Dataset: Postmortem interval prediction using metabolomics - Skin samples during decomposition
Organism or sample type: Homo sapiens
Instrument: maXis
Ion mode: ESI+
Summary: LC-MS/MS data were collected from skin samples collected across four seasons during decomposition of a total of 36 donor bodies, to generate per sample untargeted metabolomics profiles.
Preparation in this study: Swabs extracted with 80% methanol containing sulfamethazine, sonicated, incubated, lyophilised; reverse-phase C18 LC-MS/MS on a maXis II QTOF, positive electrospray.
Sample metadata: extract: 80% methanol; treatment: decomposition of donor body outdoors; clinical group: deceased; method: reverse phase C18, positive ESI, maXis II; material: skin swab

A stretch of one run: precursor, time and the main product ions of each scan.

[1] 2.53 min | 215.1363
```text
> [172.1408] 100
> [179.1055] 97
> [123.1129] 95
> [98.0556] 94
> [154.1161] 92
> [198.1893] 90
> [175.0771] 65
> [154.0860] 62
> [95.0828] 59
> [99.0517] 54
> [127.0898] 41
> [155.0945] 41
```

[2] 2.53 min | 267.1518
```text
> [267.1556] 100
> [249.1534] 14
> [249.1298] 9
> [210.1284] 8
> [199.0432] 8
> [173.0509] 8
> [204.1264] 7
> [110.0618] 7
> [249.0960] 6
> [251.0829] 6
> [241.1013] 5
```

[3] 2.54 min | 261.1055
```text
> [227.1345] 100
> [209.1529] 69
> [185.0985] 50
> [189.0999] 45
> [245.1279] 43
> [242.1790] 41
> [205.1248] 27
> [235.2174] 15
> [209.1076] 14
```

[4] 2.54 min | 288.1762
```text
> [174.0723] 100
> [242.1658] 26
> [105.0098] 14
> [144.1068] 13
> [244.1092] 12
> [272.0904] 11
> [182.1248] 11
> [101.0642] 10
> [169.0909] 10
> [174.0286] 10
> [253.1193] 10
> [128.0616] 9
> [99.0409] 9
> [200.1518] 9
> [201.0604] 9
> [255.0293] 9
> [286.2502] 8
> [242.1274] 7
```

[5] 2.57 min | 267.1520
```text
> [267.1501] 100
> [99.0424] 17
> [93.0468] 11
> [159.0880] 9
> [249.1648] 8
> [148.1093] 7
> [250.1075] 7
> [265.2025] 6
> [251.1574] 6
```

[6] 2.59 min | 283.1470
```text
> [265.1389] 100
> [191.1768] 87
> [281.1447] 72
> [169.1828] 71
> [98.0984] 69
> [163.1411] 58
> [185.1588] 58
> [85.0941] 55
> [266.2262] 54
> [123.1214] 52
> [161.0599] 45
> [225.0968] 45
> [247.1478] 45
> [101.0639] 44
> [281.1905] 43
> [247.2395] 40
> [211.1169] 38
> [263.0263] 35
```

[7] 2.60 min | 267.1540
```text
> [267.1525] 100
> [249.1171] 11
> [193.0467] 5
> [248.1417] 5
> [173.1013] 4
> [162.1053] 4
> [221.1480] 4
> [151.0540] 3
> [190.1178] 3
> [265.2601] 3
> [191.0607] 3
> [99.0410] 3
> [155.1041] 3
> [139.0728] 3
> [215.0187] 2
> [248.2308] 2
> [265.1317] 2
> [233.0090] 2
```

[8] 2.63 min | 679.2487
```text
> [365.1322] 100
> [337.1010] 45
> [366.1328] 23
> [338.0973] 8
> [337.0237] 5
> [367.1249] 4
> [367.1767] 4
> [289.1116] 3
> [365.0641] 3
> [365.0217] 3
> [383.0663] 3
> [371.1454] 3
> [169.1105] 2
> [254.2118] 2
> [366.1939] 2
> [417.0501] 2
```

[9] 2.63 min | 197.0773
```text
> [197.0760] 100
> [181.0790] 11
> [195.1364] 8
> [123.0808] 7
```

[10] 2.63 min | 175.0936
```text
> [175.0941] 100
> [111.0773] 22
> [83.0864] 17
> [93.0663] 17
> [112.9162] 17
> [157.0788] 16
> [139.0341] 12
```

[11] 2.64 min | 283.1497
```text
> [283.1516] 100
> [95.0829] 23
> [265.2433] 23
> [161.0526] 21
> [205.1968] 20
> [237.1545] 18
> [237.1914] 18
> [189.0760] 17
> [265.1024] 17
> [157.0871] 17
> [109.0705] 15
> [229.0167] 15
> [153.1196] 14
> [265.2131] 14
> [233.1555] 13
> [281.1473] 13
> [93.0643] 13
> [163.0665] 13
```

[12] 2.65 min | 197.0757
```text
> [197.0752] 100
> [137.0209] 13
> [133.0947] 9
> [157.0586] 8
> [181.1236] 7
> [148.9501] 5
> [173.9577] 3
```

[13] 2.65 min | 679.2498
```text
> [365.1314] 100
> [337.0971] 59
> [366.1379] 28
> [338.1056] 14
> [243.1005] 5
> [377.2054] 5
> [367.1574] 4
> [369.1717] 4
> [331.1539] 4
> [399.1395] 3
> [339.1687] 3
> [336.9889] 3
> [303.0850] 3
> [366.0689] 3
> [481.2441] 3
> [661.1999] 3
> [506.2075] 3
> [381.1672] 3
```

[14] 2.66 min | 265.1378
```text
> [157.0291] 100
> [247.1607] 93
> [248.1660] 84
> [172.0529] 81
> [263.1336] 77
> [207.0918] 73
> [247.2285] 73
> [207.1350] 67
> [206.9980] 63
> [206.8838] 61
> [187.0676] 59
> [205.0877] 50
> [215.0144] 47
> [145.0162] 31
```

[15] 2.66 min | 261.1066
```text
> [207.1351] 100
> [101.0566] 97
> [197.0054] 90
> [219.0905] 90
> [233.0706] 84
> [209.1068] 82
> [190.1311] 78
> [223.0742] 78
> [227.1516] 76
> [153.0932] 75
> [225.1271] 75
> [167.1075] 70
> [235.0956] 67
> [227.1371] 66
> [112.0643] 64
> [236.1053] 64
> [243.1198] 60
> [221.0691] 55
```

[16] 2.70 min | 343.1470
```text
> [163.0735] 100
> [105.0362] 19
> [183.1072] 11
> [163.0264] 10
> [164.0789] 10
> [165.0721] 9
> [279.1529] 8
> [324.2455] 8
> [137.0529] 7
> [183.0775] 6
> [191.1291] 6
> [325.2231] 6
> [292.1382] 6
> [180.0568] 5
> [235.0510] 5
> [180.1289] 5
> [239.1069] 5
> [341.0427] 5
```

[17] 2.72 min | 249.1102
```text
> [249.1088] 100
> [173.0626] 11
> [219.1119] 8
> [159.0786] 7
> [189.0833] 6
> [170.0722] 5
> [231.1056] 5
> [192.0684] 5
> [222.1281] 5
> [247.1143] 5
> [213.0977] 5
> [187.0722] 4
> [231.0853] 4
> [217.0833] 4
> [219.0718] 4
> [204.0465] 4
> [191.0699] 3
> [206.0289] 3
```

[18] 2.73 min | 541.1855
```text
> [541.1894] 100
> [337.0960] 59
> [214.1747] 30
> [283.1533] 30
> [313.2096] 29
> [480.2144] 28
> [297.0454] 26
> [332.1598] 26
> [293.0740] 25
> [420.1496] 25
> [219.0995] 24
> [181.0396] 23
> [305.1683] 23
> [399.1321] 22
> [248.2527] 22
> [388.1368] 22
> [318.0972] 21
> [343.1140] 21
```

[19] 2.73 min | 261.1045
```text
> [225.0035] 100
> [195.0978] 82
> [185.1332] 80
> [229.0886] 69
> [99.0295] 39
```

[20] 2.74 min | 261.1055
```text
> [243.0763] 100
> [210.1221] 92
> [225.1409] 88
> [226.1508] 55
> [243.1152] 42
> [245.1049] 42
```

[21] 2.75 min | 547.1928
```text
> [337.1043] 100
> [338.1094] 22
> [233.0852] 16
> [181.0496] 10
> [329.1279] 10
> [138.9948] 9
> [233.0347] 9
> [323.1473] 9
> [216.1592] 8
> [233.0100] 8
> [365.1208] 8
> [265.0674] 8
> [365.1045] 8
> [182.0655] 7
> [518.3132] 7
> [499.1284] 7
> [420.1842] 7
> [245.0668] 6
```

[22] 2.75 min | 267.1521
```text
> [267.1508] 100
> [249.1134] 22
> [231.1157] 16
> [249.1430] 15
> [209.0302] 10
> [145.9814] 9
> [265.1987] 8
> [191.1716] 7
> [217.0752] 6
> [231.2447] 3
```

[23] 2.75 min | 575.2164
```text
> [337.0962] 100
> [365.1332] 72
> [233.0749] 22
> [338.1042] 19
> [337.0382] 16
> [402.0887] 14
> [543.1976] 12
> [366.0990] 11
> [264.1223] 11
> [560.1503] 11
> [181.0471] 10
> [308.1588] 10
> [291.1475] 10
> [294.1247] 10
> [214.1334] 10
> [365.1775] 9
> [263.1214] 9
> [264.0423] 9
```

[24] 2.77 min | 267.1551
```text
> [267.1525] 100
> [249.1175] 10
> [249.1423] 6
> [249.0496] 6
> [191.1034] 5
> [227.1526] 5
> [251.1389] 5
> [164.0762] 4
> [225.0689] 4
> [216.0884] 4
> [207.0682] 4
> [207.1215] 4
> [263.0422] 4
> [141.0964] 3
> [161.0331] 3
> [209.1161] 3
> [261.1060] 3
> [239.1055] 3
```

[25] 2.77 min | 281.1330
```text
> [281.1368] 100
> [155.0643] 9
> [181.1575] 8
> [139.0195] 7
> [85.0941] 7
> [245.1216] 7
> [162.0988] 6
> [263.2122] 6
> [153.0618] 6
> [243.0613] 6
> [171.1398] 5
> [204.1030] 5
> [167.1365] 5
> [204.0128] 5
> [279.1032] 5
> [161.1324] 4
> [203.1374] 4
> [247.2511] 4
```

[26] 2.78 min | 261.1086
```text
> [185.1280] 100
> [257.0611] 65
> [225.1443] 45
> [225.1097] 44
> [226.8794] 38
> [209.1068] 37
> [227.1680] 36
> [226.1486] 35
> [227.7752] 34
> [243.1266] 21
```

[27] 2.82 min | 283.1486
```text
> [283.1444] 100
> [112.0873] 55
> [123.0423] 28
> [231.1405] 24
> [154.0977] 15
> [178.1665] 14
> [121.1012] 14
> [235.0614] 13
> [225.0736] 13
> [227.2112] 13
> [185.1248] 13
> [209.1862] 13
> [97.0178] 12
> [264.1656] 12
> [266.2686] 12
> [167.0672] 12
> [185.1517] 12
> [121.0271] 12
```

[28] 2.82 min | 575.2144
```text
> [575.2133] 100
> [365.1352] 48
> [337.1042] 43
> [366.1314] 13
> [233.0721] 10
> [261.0824] 8
> [261.1183] 7
> [265.0748] 5
> [335.1318] 5
> [262.1176] 5
> [111.0393] 5
> [426.1404] 5
> [349.1445] 5
> [398.1257] 4
> [339.1411] 4
> [475.2026] 4
> [323.1312] 4
> [305.1296] 4
```

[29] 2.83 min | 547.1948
```text
> [337.1045] 100
> [338.1132] 23
> [545.1942] 22
> [338.0917] 19
> [233.0746] 11
> [233.0475] 8
> [308.1758] 7
> [545.2402] 7
> [365.1223] 7
> [250.1092] 7
> [323.0835] 7
> [339.1151] 6
> [494.0752] 6
> [133.0856] 6
> [177.1131] 6
> [545.1439] 6
> [321.1153] 6
> [286.0789] 6
```

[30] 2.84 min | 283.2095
```text
> [123.0413] 100
> [112.0933] 54
> [183.0652] 53
> [267.1632] 46
> [101.0629] 45
> [123.1173] 45
> [83.0469] 43
> [177.0504] 43
> [185.1603] 43
> [166.0528] 42
> [265.2089] 39
> [183.0930] 37
> [112.0726] 36
> [167.0764] 36
> [249.1097] 36
> [209.1099] 35
> [168.0552] 33
> [226.0996] 33
```

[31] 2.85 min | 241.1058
```text
> [241.1029] 100
> [207.1108] 37
> [157.0790] 27
> [111.0583] 23
> [223.1328] 23
> [139.1037] 22
> [97.0949] 22
> [196.1365] 21
> [129.0435] 20
> [183.1004] 16
> [143.1101] 15
> [225.0976] 14
> [199.1662] 13
> [223.0672] 12
> [181.0855] 10
> [183.1354] 8
> [204.1232] 5
```

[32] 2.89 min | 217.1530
```text
> [217.1534] 100
> [157.1188] 20
> [114.1036] 14
> [105.0261] 8
> [175.0305] 8
> [159.0972] 4
```

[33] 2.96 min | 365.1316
```text
> [365.1310] 100
> [150.0673] 6
> [270.9955] 5
> [363.1881] 4
> [201.0829] 4
> [347.1839] 4
> [363.1400] 4
> [167.0747] 4
> [184.0230] 4
> [180.0756] 4
> [105.0320] 4
> [345.0843] 4
> [183.1131] 4
> [184.0715] 4
> [303.1153] 3
> [333.0745] 3
> [215.0219] 3
> [363.2245] 3
```

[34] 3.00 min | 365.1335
```text
> [365.1330] 100
> [363.1895] 5
> [193.1275] 4
> [224.1456] 3
> [243.1001] 3
> [289.0637] 3
> [349.0364] 3
> [308.1378] 3
> [349.1562] 3
> [250.1163] 3
> [311.1949] 3
> [160.0150] 3
> [363.1326] 2
> [361.7748] 2
> [230.9388] 2
> [346.2103] 2
> [137.0945] 2
> [363.2284] 2
```

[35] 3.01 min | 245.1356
```text
> [245.1323] 100
> [97.0995] 27
> [128.1052] 16
> [199.1861] 16
> [198.1645] 15
> [198.0843] 14
> [125.0950] 14
> [227.1136] 13
> [226.1446] 13
> [208.1538] 13
> [228.1227] 12
> [109.0690] 11
> [189.0933] 11
> [198.1874] 11
> [229.1511] 9
> [170.1168] 7
> [217.0610] 4
```

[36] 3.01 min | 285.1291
```text
> [229.1561] 100
> [97.0635] 96
> [267.1640] 96
> [114.0243] 88
> [151.1339] 84
> [179.1039] 84
> [181.0598] 82
> [249.1897] 72
> [209.1248] 69
> [283.1452] 63
> [267.2515] 60
> [269.1309] 58
> [235.1438] 55
> [247.1061] 55
> [267.1077] 55
> [283.2616] 55
> [266.1017] 52
> [163.0544] 49
```

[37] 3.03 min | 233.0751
```text
> [233.0732] 100
> [215.1316] 14
> [109.0935] 11
> [197.1085] 10
> [133.1012] 9
> [133.0773] 9
> [215.1067] 9
> [93.0709] 8
> [198.1248] 8
> [89.9856] 7
> [216.1273] 7
> [167.0325] 5
```

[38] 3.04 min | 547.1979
```text
> [337.1008] 100
> [338.1121] 20
> [233.0715] 11
> [337.0224] 8
> [351.1436] 7
> [123.0415] 6
> [127.0396] 6
> [307.1443] 6
> [183.0959] 6
> [269.1178] 6
> [181.0507] 6
> [305.1052] 6
> [324.1646] 6
> [267.1413] 5
> [265.1358] 5
> [339.0677] 5
> [431.1835] 5
> [307.0943] 5
```

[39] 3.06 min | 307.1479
```text
> [305.1190] 100
> [288.1676] 52
> [163.0563] 44
> [178.0620] 43
> [259.2022] 43
> [123.1158] 39
> [102.9864] 36
> [291.1559] 32
> [137.0461] 30
> [228.0437] 30
> [288.0498] 30
> [165.0800] 29
> [211.1201] 26
> [205.0065] 23
> [170.0619] 21
```

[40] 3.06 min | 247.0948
```text
> [247.0945] 100
> [217.0858] 16
> [198.1840] 15
> [187.0811] 11
> [144.0794] 11
> [230.1456] 10
> [217.0604] 9
> [191.0672] 9
> [189.1000] 8
```

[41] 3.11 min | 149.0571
```text
> [149.0592] 100
> [105.0261] 29
> [106.0338] 12
```

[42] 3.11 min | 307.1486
```text
> [307.1462] 100
> [305.1321] 8
> [227.0544] 8
> [305.0754] 8
> [289.1297] 8
> [249.0977] 6
> [169.0854] 5
> [291.1496] 5
> [273.1504] 5
> [114.0669] 5
> [253.1283] 5
> [231.0932] 5
> [231.1297] 5
> [190.1124] 5
> [224.0774] 4
> [289.1010] 4
> [247.1222] 4
> [193.1320] 3
```

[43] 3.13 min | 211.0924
```text
> [149.0523] 100
> [98.9742] 30
> [105.0315] 25
> [164.1144] 25
> [77.9573] 24
> [168.0928] 20
> [131.0574] 19
> [154.0839] 19
> [151.0787] 18
> [178.0172] 16
> [193.0780] 16
> [149.1594] 11
> [105.0178] 8
```

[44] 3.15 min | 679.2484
```text
> [365.1331] 100
> [337.1009] 57
> [366.1426] 17
> [338.1118] 11
> [365.1882] 8
> [367.1163] 5
> [363.1942] 5
> [367.1466] 5
> [366.0854] 4
> [381.1828] 4
> [365.0616] 4
> [335.1858] 3
> [163.0746] 3
> [338.0641] 3
> [189.1166] 3
> [133.0710] 3
> [133.1085] 3
> [312.2328] 2
```

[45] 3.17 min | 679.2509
```text
> [365.1338] 100
> [337.1021] 51
> [366.1400] 21
> [338.0998] 15
> [367.1413] 10
> [365.0558] 5
> [352.2003] 5
> [415.1744] 4
> [162.0417] 3
> [339.0972] 3
> [123.0806] 3
> [389.1582] 3
> [143.0880] 3
> [231.0663] 3
> [364.2282] 3
> [537.2261] 3
> [200.1226] 3
> [437.1180] 2
```

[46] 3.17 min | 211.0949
```text
> [149.0582] 100
> [211.0932] 75
> [105.0318] 39
> [149.0209] 38
> [168.1419] 13
> [106.0079] 12
> [99.0274] 10
> [150.0568] 10
> [110.0541] 8
> [193.0261] 7
```

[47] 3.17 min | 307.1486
```text
> [307.1492] 100
> [291.1287] 13
> [305.1315] 12
> [276.1331] 11
> [124.0469] 10
> [284.0203] 10
> [265.1531] 9
> [231.1796] 9
> [125.0876] 9
> [143.0992] 9
> [173.0564] 8
> [159.1052] 8
> [247.1362] 7
> [167.0717] 6
> [289.1158] 6
> [289.1581] 6
> [273.2088] 6
> [191.0754] 5
```

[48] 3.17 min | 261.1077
```text
> [261.1100] 100
> [183.1279] 35
> [93.0733] 14
> [203.0700] 14
> [197.0911] 13
> [235.9981] 12
> [97.0609] 12
> [138.1419] 11
> [181.0408] 10
> [243.1525] 10
> [211.0941] 9
> [244.1673] 9
> [165.1247] 8
> [245.1931] 8
> [243.0379] 8
> [259.0881] 7
> [259.1974] 3
```

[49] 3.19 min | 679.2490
```text
> [365.1319] 100
> [337.1041] 43
> [366.1394] 27
> [365.0545] 7
> [338.1024] 7
> [338.0661] 6
> [349.1679] 4
> [363.1401] 3
> [227.1346] 3
> [364.1958] 3
> [367.1431] 3
> [243.1707] 3
> [99.0840] 3
> [109.0672] 2
> [366.1920] 2
> [317.1707] 2
> [171.1135] 2
> [313.1928] 2
```

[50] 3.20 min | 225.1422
```text
> [225.1424] 100
> [167.1087] 18
> [125.0920] 18
> [137.0988] 17
> [190.1182] 13
> [209.1577] 13
> [109.1030] 13
> [168.1233] 12
> [197.0480] 12
> [209.1365] 12
> [208.1068] 11
> [167.1401] 11
> [137.0577] 10
> [179.0707] 10
> [143.0037] 10
> [185.1020] 8
> [166.9376] 5
```

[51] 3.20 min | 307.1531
```text
> [307.1487] 100
> [215.0747] 26
> [203.1261] 22
> [253.1355] 21
> [153.0357] 20
> [123.0475] 17
> [160.0653] 17
> [163.0743] 17
> [179.0979] 17
> [290.1365] 17
> [183.1057] 17
> [176.1225] 16
> [182.1575] 16
> [305.1230] 16
> [165.0446] 16
> [99.0372] 15
> [161.0809] 15
> [262.1365] 14
```

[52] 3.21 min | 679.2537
```text
> [365.1318] 100
> [337.1010] 51
> [366.1331] 15
> [338.1038] 10
> [335.1923] 4
> [365.0327] 3
> [355.1038] 3
> [367.1520] 3
> [335.1705] 3
> [351.1705] 2
> [339.0713] 2
> [321.1615] 2
> [366.0625] 2
```

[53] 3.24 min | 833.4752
```text
> [833.4672] 100
> [831.2200] 13
> [169.0906] 10
> [181.0514] 8
> [437.1924] 8
> [443.0703] 7
> [451.2782] 6
> [479.2683] 6
> [435.2325] 6
> [492.1932] 6
> [81.0305] 5
> [499.1978] 5
> [547.1658] 5
> [301.1343] 5
> [336.1450] 5
> [519.1327] 5
> [308.1848] 5
> [537.1925] 5
```

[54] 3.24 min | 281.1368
```text
> [281.1361] 100
> [123.0393] 38
> [95.0833] 26
> [247.1542] 26
> [137.1328] 25
> [97.0512] 23
> [262.1708] 22
> [111.1103] 22
> [107.0820] 21
> [163.1521] 21
> [93.0684] 20
> [181.0872] 20
> [225.1153] 19
> [265.1289] 19
> [125.1266] 18
> [245.0623] 18
> [85.0954] 18
> [181.1622] 17
```

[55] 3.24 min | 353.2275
```text
> [353.2325] 100
> [351.1832] 87
> [335.2215] 31
> [351.1247] 28
> [243.0627] 26
> [336.1768] 25
> [351.3625] 23
> [248.1756] 21
> [333.1541] 20
> [233.1031] 20
> [167.0719] 19
> [144.1332] 19
> [211.0989] 19
> [335.1411] 19
> [335.1916] 17
> [341.0276] 17
> [315.1377] 15
> [313.0594] 15
```

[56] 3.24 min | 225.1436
```text
> [225.1464] 100
> [211.0895] 26
> [163.0033] 19
> [137.0768] 15
> [107.0892] 13
> [189.1286] 13
> [160.9892] 13
> [163.0904] 12
> [165.0491] 10
> [207.0718] 9
> [209.0714] 8
```

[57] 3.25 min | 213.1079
```text
> [150.0594] 100
> [149.0571] 55
> [106.0359] 52
> [105.0324] 43
> [151.0499] 8
> [148.9650] 4
> [149.0056] 3
> [155.0595] 3
> [124.0271] 3
> [195.1350] 3
> [105.0067] 3
```

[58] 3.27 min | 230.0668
```text
> [105.0310] 100
> [150.0597] 48
> [230.0637] 45
> [215.0192] 37
> [149.0511] 25
> [197.0124] 18
> [196.9991] 16
> [160.9901] 16
> [212.1036] 16
> [207.0428] 13
> [178.9986] 9
> [225.0529] 7
> [163.0269] 6
> [187.1330] 6
> [193.1180] 6
> [198.0060] 5
> [219.0246] 5
> [213.0863] 5
```

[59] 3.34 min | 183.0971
```text
> [183.0979] 100
> [111.0832] 16
> [79.0187] 12
> [180.0018] 12
> [167.0922] 11
> [123.0467] 9
> [159.9677] 8
> [137.1257] 8
> [165.0813] 6
```

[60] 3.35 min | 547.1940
```text
> [337.1011] 100
> [338.1052] 26
> [233.0740] 17
> [234.0744] 4
> [337.9959] 3
> [336.9808] 2
```

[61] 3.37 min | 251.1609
```text
> [251.1583] 100
> [176.1447] 22
> [205.0840] 19
> [147.1086] 18
> [152.1071] 18
> [133.1011] 17
> [139.0643] 17
> [153.0749] 16
> [209.1301] 15
> [192.1439] 15
> [194.0398] 13
> [149.0580] 12
> [207.1505] 12
> [233.1224] 9
> [231.8313] 6
```

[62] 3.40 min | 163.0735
```text
> [163.0728] 100
> [105.0359] 30
> [105.0193] 23
> [119.0815] 15
```

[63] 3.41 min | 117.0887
```text
> [117.0895] 100
> [90.0572] 5
> [87.0425] 4
> [92.9480] 3
```

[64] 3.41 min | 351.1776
```text
> [235.0928] 100
> [349.1991] 56
> [349.1622] 49
> [284.0703] 27
> [235.0553] 25
> [236.1591] 25
> [211.0552] 23
> [178.9979] 22
> [149.0357] 22
> [331.2098] 20
> [251.1227] 20
> [129.0647] 19
> [347.1559] 19
> [307.1247] 19
> [135.0846] 18
> [209.1170] 18
> [220.0555] 18
> [325.1604] 17
```

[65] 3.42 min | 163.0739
```text
> [163.0731] 100
> [105.0338] 48
> [99.0612] 20
> [106.0264] 15
```

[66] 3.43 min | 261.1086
```text
> [261.1060] 100
> [252.1022] 16
> [155.1088] 15
> [183.0955] 15
> [225.0741] 12
> [190.0347] 11
> [166.0786] 10
> [94.0657] 9
> [236.9894] 9
> [200.0490] 8
```

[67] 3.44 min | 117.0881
```text
> [117.0890] 100
> [87.0382] 11
> [90.0481] 9
> [75.0207] 8
> [89.0566] 5
```

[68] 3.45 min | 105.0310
```text
> [105.0299] 100
> [105.0691] 42
> [105.1864] 5
> [103.7221] 4
```

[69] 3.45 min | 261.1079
```text
> [261.1051] 100
> [197.0680] 7
> [205.1567] 7
> [203.0721] 7
> [121.1000] 7
> [226.1424] 7
> [225.1411] 6
> [167.1028] 5
> [183.0838] 5
> [257.0517] 4
> [244.1632] 3
```

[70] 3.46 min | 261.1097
```text
> [261.1066] 100
> [189.1016] 11
> [249.0989] 9
> [99.0745] 9
> [198.0076] 8
> [237.0654] 7
> [224.1192] 6
> [225.1455] 6
> [163.0058] 5
> [160.9892] 4
```

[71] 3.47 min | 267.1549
```text
> [163.0658] 100
> [114.0719] 97
> [149.0524] 95
> [115.0671] 93
> [185.1318] 92
> [173.0835] 90
> [191.0748] 86
> [215.0159] 86
> [210.1182] 83
> [151.0184] 80
> [189.1238] 80
> [113.0603] 73
> [176.9486] 73
> [141.0446] 68
> [207.1365] 68
> [248.1634] 68
> [149.1030] 64
> [251.1494] 64
```

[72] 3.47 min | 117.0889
```text
> [117.0906] 100
> [99.0818] 25
> [89.0555] 19
```

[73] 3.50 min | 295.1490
```text
> [295.1492] 100
> [175.1065] 23
> [196.0811] 22
> [293.1069] 22
> [293.2226] 22
> [216.0096] 18
> [259.0893] 18
> [277.1155] 18
> [182.9232] 17
> [279.1504] 17
> [209.1487] 16
> [275.1721] 16
> [127.1148] 15
> [195.0336] 15
> [238.0274] 15
> [279.2008] 14
> [276.1882] 13
> [243.2067] 13
```

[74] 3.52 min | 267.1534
```text
> [267.1559] 100
> [163.0537] 25
> [209.1200] 23
> [118.0681] 15
> [249.0982] 14
> [251.1582] 14
> [250.1512] 13
> [204.1414] 13
> [251.2113] 13
> [220.0525] 12
> [220.1409] 10
> [249.1439] 10
> [265.2200] 10
> [163.1162] 9
> [232.0833] 8
> [265.1401] 8
> [189.8701] 4
```
